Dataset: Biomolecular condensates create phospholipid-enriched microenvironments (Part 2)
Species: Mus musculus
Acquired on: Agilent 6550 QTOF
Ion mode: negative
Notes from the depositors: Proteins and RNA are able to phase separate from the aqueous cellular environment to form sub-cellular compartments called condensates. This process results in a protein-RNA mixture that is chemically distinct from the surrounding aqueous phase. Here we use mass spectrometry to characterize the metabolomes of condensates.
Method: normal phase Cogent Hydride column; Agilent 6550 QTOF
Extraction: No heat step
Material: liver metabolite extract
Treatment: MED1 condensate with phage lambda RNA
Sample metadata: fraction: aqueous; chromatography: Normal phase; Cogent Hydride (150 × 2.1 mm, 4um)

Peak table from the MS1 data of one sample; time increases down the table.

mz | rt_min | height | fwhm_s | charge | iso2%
99.009 | 0.70 | 4.3e4 | 14 | - | -
170.992 | 0.70 | 4.2e4 | 18 | - | -
454.001 | 0.70 | 4.2e4 | 13 | - | -
159.066 | 0.70 | 4.2e4 | 13 | - | -
187.072 | 0.70 | 3.4e4 | 12 | - | -
270.989 | 0.70 | 3.3e4 | 20 | - | -
176.999 | 0.70 | 3.3e4 | 18 | - | -
142.995 | 0.70 | 3.0e4 | 18 | - | -
449.001 | 0.70 | 2.8e4 | 14 | - | -
423.007 | 0.70 | 2.6e4 | 19 | - | -
473.009 | 0.70 | 2.4e4 | 64 | - | -
188.000 | 0.70 | 2.4e4 | 11 | - | -
339.009 | 0.70 | 2.4e4 | 12 | - | -
307.001 | 0.70 | 2.3e4 | 11 | - | -
371.001 | 0.70 | 2.3e4 | 12 | - | -
289.001 | 0.70 | 2.3e4 | 12 | - | -
273.891 | 0.70 | 2.2e4 | 9 | - | -
182.990 | 0.70 | 2.0e4 | 9 | - | -
563.576 | 0.70 | 1.9e4 | 7 | - | -
250.999 | 0.70 | 1.9e4 | 7 | - | -
383.007 | 0.70 | 1.8e4 | 10 | - | -
669.031 | 0.70 | 1.8e4 | 7 | - | -
415.007 | 0.70 | 1.8e4 | 9 | - | -
509.010 | 0.70 | 1.8e4 | 8 | - | -
196.986 | 0.70 | 1.7e4 | 9 | - | -
269.249 | 0.71 | 4.4e4 | 13 | - | -
227.202 | 0.71 | 4.2e4 | 13 | - | -
241.217 | 0.71 | 4.2e4 | 13 | - | -
185.155 | 0.71 | 3.7e4 | 12 | - | -
297.280 | 0.71 | 3.7e4 | 12 | - | -
273.073 | 0.71 | 3.5e4 | 11 | - | -
391.093 | 0.71 | 3.4e4 | 14 | - | -
376.992 | 0.71 | 3.4e4 | 18 | - | -
196.905 | 0.71 | 2.9e4 | 12 | - | -
127.002 | 0.71 | 2.8e4 | 13 | - | -
215.067 | 0.71 | 2.6e4 | 12 | - | -
505.012 | 0.71 | 2.4e4 | 14 | - | -
479.483 | 0.71 | 2.3e4 | 9 | - | -
206.998 | 0.71 | 2.1e4 | 11 | - | -
297.002 | 0.71 | 1.9e4 | 8 | - | -
799.131 | 0.71 | 1.7e4 | 6 | - | -
569.014 | 0.71 | 1.6e4 | 8 | - | -
180.990 | 0.73 | 4.4e4 | 18 | - | -
213.186 | 0.73 | 3.8e4 | 12 | - | -
302.996 | 0.73 | 3.5e4 | 17 | - | -
325.045 | 0.73 | 3.4e4 | 7 | - | -
441.004 | 0.73 | 2.9e4 | 19 | - | -
433.011 | 0.73 | 2.8e4 | 13 | - | -
257.036 | 0.73 | 2.6e4 | 15 | - | -
455.008 | 0.73 | 2.5e4 | 15 | - | -
507.514 | 0.73 | 2.3e4 | 10 | - | -
426.997 | 0.73 | 2.3e4 | 10 | - | -
555.014 | 0.73 | 2.0e4 | 9 | - | -
401.009 | 0.73 | 2.0e4 | 10 | - | -
143.072 | 0.73 | 1.9e4 | 10 | - | -
537.015 | 0.73 | 1.9e4 | 9 | - | -
248.020 | 0.73 | 1.9e4 | 7 | - | -
366.015 | 0.73 | 1.6e4 | 7 | - | -
143.108 | 0.74 | 4.2e4 | 14 | - | -
92.996 | 0.74 | 3.5e4 | 18 | - | -
234.997 | 0.74 | 3.5e4 | 17 | - | -
353.342 | 0.74 | 2.9e4 | 11 | - | -
236.921 | 0.74 | 2.8e4 | 12 | - | -
36.965 | 0.74 | 2.6e4 | 10 | - | -
132.954 | 0.74 | 2.4e4 | 9 | - | -
131.035 | 0.74 | 2.4e4 | 11 | - | -
202.999 | 0.74 | 2.3e4 | 16 | - | -
192.912 | 0.74 | 2.2e4 | 10 | - | -
369.059 | 0.74 | 2.2e4 | 9 | - | -
247.940 | 0.74 | 2.1e4 | 9 | - | -
115.076 | 0.74 | 2.0e4 | 9 | - | -
361.006 | 0.74 | 1.9e4 | 6 | - | -
262.996 | 0.74 | 1.8e4 | 9 | - | -
320.005 | 0.74 | 1.8e4 | 6 | - | -
434.013 | 0.74 | 1.8e4 | 8 | - | -
465.011 | 0.74 | 1.8e4 | 9 | - | -
587.016 | 0.74 | 1.8e4 | 8 | - | -
140.984 | 0.74 | 1.6e4 | 7 | - | -
246.998 | 0.74 | 1.6e4 | 5 | - | -
187.097 | 0.74 | 1.5e4 | 7 | - | -
361.997 | 0.76 | 4.2e4 | 17 | - | -
309.000 | 0.76 | 4.1e4 | 17 | - | -
199.170 | 0.76 | 3.7e4 | 14 | - | -
118.928 | 0.76 | 3.5e4 | 16 | - | -
373.009 | 0.76 | 3.3e4 | 14 | - | -
325.311 | 0.76 | 3.2e4 | 10 | - | -
367.002 | 0.76 | 3.1e4 | 13 | - | -
389.011 | 0.76 | 2.8e4 | 12 | - | -
259.921 | 0.76 | 2.4e4 | 9 | - | -
171.103 | 0.76 | 2.3e4 | 10 | - | -
517.013 | 0.76 | 2.3e4 | 10 | - | -
437.436 | 0.76 | 2.3e4 | 10 | - | -
247.093 | 0.76 | 2.3e4 | 10 | - | -
451.451 | 0.76 | 2.2e4 | 10 | - | -
236.999 | 0.76 | 2.1e4 | 10 | - | -
423.420 | 0.76 | 2.1e4 | 10 | - | -
487.015 | 0.76 | 2.1e4 | 16 | - | -
264.999 | 0.76 | 2.0e4 | 11 | - | -
131.945 | 0.76 | 2.0e4 | 9 | - | -
62.988 | 0.76 | 2.0e4 | 8 | - | -
